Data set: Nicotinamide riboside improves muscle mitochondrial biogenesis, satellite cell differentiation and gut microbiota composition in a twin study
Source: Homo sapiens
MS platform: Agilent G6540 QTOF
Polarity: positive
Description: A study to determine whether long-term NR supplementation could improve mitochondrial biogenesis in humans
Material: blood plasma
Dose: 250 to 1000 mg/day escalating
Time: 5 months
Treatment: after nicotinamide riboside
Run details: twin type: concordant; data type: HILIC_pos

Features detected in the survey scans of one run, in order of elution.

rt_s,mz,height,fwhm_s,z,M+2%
5,538.538,7.2e2,20,-,-
6,484.387,4.4e2,7,-,-
7,645.496,4.0e2,6,-,-
8,133.081,4.9e2,10,-,-
9,243.209,6.8e2,5,-,-
9,394.317,4.8e2,3,-,-
9,211.143,4.5e2,4,-,-
9,396.359,6.0e2,10,-,-
9,157.169,4.6e2,13,-,-
9,318.025,4.3e2,4,-,-
10,167.118,5.8e2,19,-,-
10,225.124,5.4e2,4,-,-
10,472.378,4.2e2,6,-,-
10,323.287,3.9e2,8,-,-
10,215.174,3.8e2,4,-,-
10,325.199,4.2e2,4,-,-
11,169.133,5.7e2,5,-,-
11,244.263,4.8e2,7,-,-
11,547.397,4.4e2,15,-,-
11,379.328,4.4e2,6,-,-
11,400.217,3.8e2,7,-,-
11,256.230,3.8e2,10,-,-
12,243.206,9.3e2,5,-,-
12,237.231,9.1e2,6,-,-
12,364.141,5.3e2,13,-,-
12,240.197,4.7e2,5,-,-
12,356.316,4.4e2,9,-,-
12,140.127,3.8e2,4,-,-
12,288.228,3.8e2,5,-,-
12,156.113,6.1e2,10,-,-
12,498.403,5.3e2,12,-,-
12,216.195,4.0e2,11,-,-
13,72.044,6.7e2,9,-,-
13,470.366,4.1e2,6,-,-
13,234.100,5.8e2,5,-,-
13,372.272,5.7e2,7,-,-
13,300.204,5.5e2,12,-,-
14,256.176,6.5e2,3,-,-
14,392.287,6.0e2,7,-,-
14,153.102,5.2e2,7,-,-
14,146.061,4.9e2,4,-,-
15,218.077,9.2e2,11,-,-
15,453.345,5.0e2,15,-,-
15,172.098,4.6e2,6,-,-
15,230.174,4.6e2,9,-,-
15,200.200,4.4e2,14,-,-
15,629.501,4.3e2,16,-,-
15,279.161,5.6e2,4,-,-
15,197.129,5.0e2,6,-,-
15,142.094,4.3e2,3,-,-
15,240.171,4.3e2,7,-,-
15,306.277,4.3e2,11,-,-
15,178.124,3.8e2,7,-,-
16,325.204,5.4e2,3,-,-
16,223.988,5.2e2,9,-,-
16,213.145,8.0e2,3,-,-
16,312.158,7.7e2,8,-,-
16,354.339,5.5e2,16,-,-
17,200.166,5.3e2,5,-,-
17,255.203,3.8e2,13,-,-
18,257.224,8.1e2,8,-,-
18,59.060,5.7e2,9,-,-
18,210.162,5.4e2,6,-,-
18,283.175,5.4e2,12,-,-
18,260.159,5.0e2,5,-,-
18,484.388,3.9e2,3,-,-
18,229.201,1.1e3,6,-,-
18,235.133,5.8e2,7,-,-
18,62.929,5.0e2,14,-,-
18,224.130,4.9e2,9,-,-
18,124.040,4.2e2,7,-,-
18,142.097,4.0e2,4,-,-
19,209.164,6.4e2,9,-,-
19,136.050,6.2e2,13,-,-
19,528.426,4.9e2,20,-,-
19,256.171,3.8e2,4,-,-
20,125.090,7.0e2,7,-,-
20,372.274,6.6e2,7,-,-
20,313.329,5.7e2,10,-,-
20,256.226,3.8e2,6,-,-
20,309.299,5.8e2,4,-,-
20,111.055,4.9e2,7,-,-
20,344.230,3.9e2,6,-,-
21,72.044,1.1e3,3,-,-
21,454.374,5.9e2,4,-,-
21,396.354,5.9e2,6,-,-
21,210.159,7.4e2,7,-,-
21,369.346,5.5e2,16,-,-
21,200.164,4.8e2,5,-,-
21,172.095,4.2e2,5,-,-
22,152.118,5.6e2,4,-,-
23,242.221,7.2e2,9,-,-
23,542.426,6.2e2,7,-,-
23,251.154,6.0e2,13,-,-
23,528.438,5.6e2,6,-,-
23,156.111,5.2e2,10,-,-
23,325.202,5.0e2,7,-,-
23,208.169,3.9e2,18,-,-
23,241.179,3.8e2,4,-,-
23,484.404,6.2e2,4,-,-
23,137.071,5.4e2,9,-,-
24,171.150,7.5e2,9,-,-
24,237.233,7.2e2,13,-,-
24,234.099,4.4e2,2,-,-
24,466.371,3.7e2,5,-,-
26,529.427,2.1e3,5,-,-
26,577.336,1.7e3,2,-,-
26,419.316,1.6e3,2,-,-
27,461.362,2.1e3,2,-,-
27,368.315,2.0e3,3,-,-
27,354.285,1.9e3,3,-,-
27,256.228,1.7e3,4,-,-
27,477.391,2.3e3,2,-,-
27,453.395,2.2e3,8,-,-
27,467.372,2.2e3,2,-,-
27,863.490,2.1e3,2,-,-
27,193.159,1.9e3,4,-,-
27,545.491,1.8e3,2,-,-
27,421.359,1.8e3,2,-,-
27,582.308,1.6e3,4,-,-
27,601.470,1.5e3,4,-,-
27,610.319,1.1e3,4,-,-
28,163.075,2.3e3,5,-,-
28,253.216,2.2e3,2,-,-
28,330.263,2.1e3,4,-,-
28,560.277,1.5e3,6,-,-
28,454.373,1.1e3,7,-,-
29,644.493,1.8e3,3,-,-
29,59.049,1.8e3,6,-,-
30,752.372,2.3e3,5,-,-
30,401.218,1.8e3,2,-,-
30,810.409,1.7e3,2,-,-
30,152.107,1.4e3,5,-,-
31,463.264,2.2e3,2,-,-
31,578.284,2.2e3,2,-,-
31,638.336,1.9e3,2,-,-
31,186.149,9.0e2,4,-,-
31,433.327,2.1e3,5,-,-
31,1070.535,1.8e3,3,1,-
31,754.385,1.8e3,5,-,-
31,494.262,1.8e3,3,-,-
31,226.159,1.7e3,11,-,-
31,603.302,1.6e3,3,-,-
31,940.473,1.6e3,3,1,-
31,710.361,1.4e3,5,-,-
31,501.235,1.3e3,2,-,-
31,181.133,1.2e3,11,-,-
31,668.340,7.2e2,4,-,-
32,884.446,2.2e3,5,1,-
32,768.397,2.1e3,4,1,-
32,882.435,2.1e3,5,1,-
32,840.423,2.0e3,4,-,-
32,766.388,1.9e3,3,1,-
32,896.448,1.8e3,4,-,-
32,562.292,1.5e3,4,-,-
32,615.247,1.3e3,4,-,-
32,105.954,1.3e3,4,-,-
32,696.344,1.3e3,3,-,-
32,968.472,1.2e3,3,1,-
32,580.301,1.2e3,6,-,-
32,733.365,9.8e2,2,-,-
32,954.476,9.5e2,4,-,-
32,531.281,9.2e2,4,-,-
32,846.420,8.5e2,3,-,-
32,912.456,8.0e2,10,-,-
32,910.455,7.1e2,2,-,-
32,475.218,2.0e3,2,-,-
32,559.275,2.0e3,3,-,-
32,594.311,1.9e3,4,-,-
32,489.234,1.6e3,3,-,-
32,1200.599,1.5e3,4,-,-
32,1012.497,1.4e3,4,1,-
32,148.112,1.3e3,10,-,-
32,1026.510,1.3e3,3,-,-
32,1142.561,1.2e3,4,1,-
32,760.389,1.2e3,4,-,-
32,863.428,1.1e3,4,-,-
32,1098.538,1.0e3,3,-,-
32,678.330,9.8e2,6,-,-
32,839.417,9.4e2,3,-,-
32,824.410,8.9e2,4,-,-
32,351.330,8.3e2,8,-,-
32,1187.590,6.1e2,4,-,-
33,926.460,2.2e3,6,1,39
33,1028.526,2.1e3,3,-,-
33,276.196,1.8e3,7,-,-
33,970.486,1.7e3,4,1,-
33,1014.508,1.7e3,4,1,-
33,117.100,1.3e3,7,-,-
33,1056.522,1.2e3,5,1,-
33,826.413,1.1e3,4,-,-
33,599.253,1.0e3,10,-,-
33,1100.548,1.0e3,7,1,-
33,889.443,9.0e2,4,-,-
33,615.487,8.2e2,9,-,-
33,429.304,8.1e2,2,-,-
33,381.340,7.9e2,8,-,-
33,861.428,7.8e2,7,-,-
33,911.450,7.2e2,4,-,-
34,212.144,2.0e3,9,-,-
34,712.342,1.8e3,2,-,-
34,607.294,1.8e3,2,-,-
34,139.122,1.6e3,12,-,-
34,1158.586,1.6e3,4,1,-
34,428.337,1.6e3,11,-,-
34,890.449,1.5e3,3,-,-
34,1144.571,1.4e3,4,-,-
34,143.117,1.3e3,10,-,-
34,239.081,1.2e3,4,-,-
34,114.055,1.1e3,9,-,-
34,854.431,1.0e3,5,-,-
34,784.394,9.1e2,4,-,-
34,842.425,7.8e2,6,-,-
34,243.134,7.5e2,9,-,-
34,391.341,7.1e2,9,-,-
34,804.407,7.0e2,4,-,-
34,1460.723,6.8e2,4,-,-
34,601.472,6.6e2,6,-,-
34,819.408,6.4e2,4,-,-
34,958.484,5.9e2,3,-,-
34,1288.651,1.4e3,4,-,-
34,986.513,1.2e3,2,-,-
34,319.131,1.2e3,6,-,-
34,285.298,1.2e3,5,-,-
34,955.480,1.0e3,4,1,-
34,738.366,9.4e2,5,-,-
34,134.097,8.5e2,4,-,-
34,1156.575,8.3e2,4,-,-
34,1286.637,7.3e2,3,-,-
34,869.438,7.1e2,7,-,-
34,1086.537,6.8e2,7,-,-
34,334.308,6.7e2,5,-,-
34,279.158,6.4e2,5,-,-
34,346.131,6.3e2,3,-,-
34,949.474,6.0e2,5,-,-
35,478.198,2.2e3,2,-,-
35,356.191,1.2e3,3,-,-
35,372.346,1.1e3,4,-,-
35,984.489,8.9e2,5,-,-
35,1274.634,8.2e2,7,-,-
35,242.175,8.0e2,4,-,-
35,503.316,1.5e3,3,-,-
35,532.296,1.3e3,2,-,-
35,1418.714,9.0e2,2,-,-
35,862.436,8.4e2,3,-,-
35,176.143,7.2e2,5,-,-
35,1058.530,6.6e2,6,-,-
35,155.117,6.5e2,5,-,-
35,942.471,6.4e2,6,-,-
36,868.425,1.0e3,9,-,-
36,565.566,9.3e2,9,-,-
36,529.210,5.8e2,4,-,-
37,158.118,2.0e3,4,-,-
37,581.239,1.5e3,4,-,-
37,199.130,1.4e3,11,-,-
37,316.321,1.1e3,6,-,-
37,451.425,1.1e3,4,-,-
37,998.489,9.5e2,7,-,-
37,129.102,9.4e2,9,-,-
37,242.221,8.5e2,6,-,-
37,869.939,6.7e2,2,-,-
37,997.485,6.3e2,4,-,-
37,992.997,5.7e2,4,2,-
37,1070.526,5.3e2,4,-,-
37,1085.539,5.1e2,2,-,-
37,132.102,2.3e3,7,-,-
37,402.357,1.9e3,2,-,-
37,285.123,1.2e3,3,-,-
37,203.064,1.2e3,9,-,-
37,999.504,1.2e3,4,1,-
37,708.498,7.1e2,4,-,-
37,214.146,6.0e2,2,-,-
37,672.524,5.7e2,7,-,-
37,137.115,5.0e2,4,-,-
38,647.235,1.6e3,5,1,-
38,313.325,9.3e2,3,-,-
38,913.462,7.2e2,6,-,-
38,322.286,6.7e2,6,-,-
38,156.103,1.5e3,4,-,-
38,105.954,1.5e3,4,-,-
38,154.086,1.0e3,4,-,-
38,282.280,1.0e3,10,-,-
38,649.249,9.0e2,4,-,-
38,123.116,8.7e2,2,-,-
38,898.447,5.4e2,3,-,-
38,1020.514,5.4e2,5,-,-
39,226.215,1.5e3,2,-,-
39,172.133,1.3e3,8,-,-
39,709.284,1.3e3,2,-,-
39,1128.549,7.1e2,6,-,-
39,1064.538,7.0e2,4,2,-
39,251.184,6.3e2,3,-,-
39,679.510,5.4e2,7,-,-
39,195.184,5.4e2,3,-,-
39,1087.543,5.0e2,4,-,-
40,1535.163,2.1e3,2,-,-
42,166.063,1.3e3,4,-,-
42,690.542,1.5e3,2,1,-
42,496.339,8.4e2,6,-,-
42,761.482,6.1e2,7,-,-
43,692.556,2.3e3,4,-,-
43,749.586,2.1e3,3,-,-
43,1478.120,1.9e3,2,-,-
43,828.609,1.1e3,5,1,-
43,384.310,1.0e3,3,-,-
43,388.255,8.8e2,2,-,-
43,432.280,8.5e2,2,-,-
43,300.202,6.2e2,4,-,-
43,1537.132,2.2e3,2,-,-
43,89.060,1.4e3,3,-,-
43,1498.113,6.6e2,3,-,-
44,797.530,2.3e3,7,-,-
44,1482.090,2.3e3,2,1,72
44,826.597,1.8e3,4,1,-
44,196.169,1.1e3,5,-,-
44,143.117,9.5e2,16,-,-
44,842.626,9.4e2,4,-,-
44,1561.148,7.0e2,4,-,-
45,142.159,2.1e3,2,-,-
45,172.133,2.0e3,2,-,-
45,414.334,1.6e3,2,-,-
45,133.085,6.7e2,7,-,-
45,175.096,6.6e2,9,-,-
45,354.265,5.9e2,3,-,-
45,817.617,4.6e2,3,-,-
45,496.420,2.2e3,33,-,-
45,1523.099,1.6e3,2,1,-
45,1498.087,1.1e3,4,1,-
45,737.578,5.8e2,4,-,-
45,122.053,5.0e2,7,-,-
46,719.574,1.4e3,4,-,-
46,213.099,1.3e3,6,-,-
46,820.523,1.1e3,10,1,-
46,170.153,7.8e2,4,-,-
46,825.567,6.9e2,5,-,-
46,385.309,6.9e2,3,-,-
46,200.165,6.6e2,13,-,-
46,316.321,5.6e2,4,-,-
46,283.189,5.6e2,4,-,-
46,876.684,5.1e2,4,-,-
46,703.535,4.6e2,8,-,-
46,412.306,1.2e3,3,-,-
46,846.539,4.8e2,9,-,-
47,798.541,2.2e3,7,1,-
47,749.544,1.9e3,4,-,-
47,924.015,5.9e2,15,-,-
47,585.474,5.5e2,16,-,-
47,210.134,5.5e2,6,-,-
47,193.142,4.8e2,10,-,-
47,829.553,4.3e2,7,-,-
48,164.073,1.4e3,3,-,-
48,139.050,1.2e3,4,-,-
48,272.257,9.5e2,4,-,-
48,416.351,7.9e2,4,-,-
48,1474.093,6.1e2,6,-,-
48,381.338,5.2e2,4,-,-
48,515.412,2.0e3,18,1,-
48,556.442,1.8e3,154,1,-
48,824.557,1.1e3,7,-,-
48,168.066,7.8e2,5,-,-
48,454.373,4.9e2,4,-,-
49,257.175,1.6e3,5,-,-
49,513.419,7.8e2,9,-,-
49,181.132,6.3e2,11,-,-
49,244.191,1.7e3,18,-,-
49,425.366,1.1e3,18,-,-
49,229.199,5.2e2,7,-,-
49,836.547,4.9e2,7,-,-
49,337.321,4.5e2,5,-,-
50,633.254,2.0e3,6,-,-
50,682.364,1.8e3,6,1,-
50,123.099,8.3e2,9,-,-
50,257.223,7.6e2,5,-,-
50,155.117,6.4e2,17,-,-
50,351.329,6.3e2,34,-,-
50,844.527,6.1e2,8,-,-
50,109.076,5.9e2,14,-,-
50,385.348,5.5e2,6,-,-
51,490.352,1.5e3,5,-,-
51,156.112,6.9e2,4,-,-
51,289.293,5.3e2,6,-,-
51,707.492,5.0e2,4,-,-
51,256.176,4.7e2,6,-,-
51,665.243,4.6e2,7,-,-
51,172.133,2.1e3,4,-,-
51,532.439,1.6e3,18,1,-
51,288.290,1.4e3,11,-,-
51,537.535,1.4e3,18,-,-
51,300.207,7.0e2,2,-,-
51,470.385,6.8e2,4,-,-
51,234.222,6.6e2,18,-,-
51,428.381,6.2e2,24,-,-
51,195.185,5.6e2,36,-,-
51,601.468,5.4e2,4,-,-
51,240.196,5.4e2,6,-,-
51,366.373,5.4e2,3,-,-
52,223.118,2.3e3,2,-,-
52,384.275,1.6e3,5,-,-
52,227.173,1.6e3,13,-,-
52,634.259,9.0e2,6,-,-
